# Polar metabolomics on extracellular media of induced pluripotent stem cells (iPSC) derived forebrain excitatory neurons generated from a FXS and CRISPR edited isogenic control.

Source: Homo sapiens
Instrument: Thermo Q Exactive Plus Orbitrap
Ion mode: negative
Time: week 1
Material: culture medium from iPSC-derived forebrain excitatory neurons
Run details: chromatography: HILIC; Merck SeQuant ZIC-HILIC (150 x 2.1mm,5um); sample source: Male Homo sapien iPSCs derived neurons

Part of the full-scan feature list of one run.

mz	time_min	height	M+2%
147.075	3.80	4.6e4	-
166.050	3.82	1.5e5	-
151.061	3.82	1.3e5	-
154.086	3.82	7.2e4	-
125.071	3.82	6.2e4	-
178.081	3.82	4.3e4	-
188.939	3.82	3.9e4	-
167.045	3.82	3.7e4	-
346.130	3.82	3.1e4	-
138.055	3.85	1.0e5	-
138.038	3.85	4.7e4	-
217.109	3.85	4.4e4	-
157.086	3.85	4.4e4	-
163.050	3.85	4.3e4	-
132.030	3.85	4.1e4	-
230.041	3.85	3.2e4	-
345.126	3.87	1.2e5	-
137.071	3.87	7.6e4	-
263.077	3.87	6.3e4	-
122.060	3.87	6.1e4	-
127.014	3.87	5.6e4	-
107.031	3.87	4.7e4	-
171.030	3.87	4.6e4	-
151.014	3.87	4.3e4	-
112.998	3.87	4.1e4	-
229.092	3.87	3.8e4	-
152.001	3.89	1.9e5	-
108.044	3.89	8.3e4	-
141.020	3.89	6.3e4	-
192.088	3.89	5.5e4	-
160.014	3.89	4.5e4	-
124.039	3.89	3.9e4	-
138.019	3.92	8.5e4	-
137.940	3.92	5.6e4	-
117.928	3.92	4.2e4	-
214.092	3.92	3.7e4	-
144.066	3.94	1.4e5	-
259.055	3.94	4.8e4	-
151.039	3.94	4.2e4	-
71.012	3.94	3.5e4	-
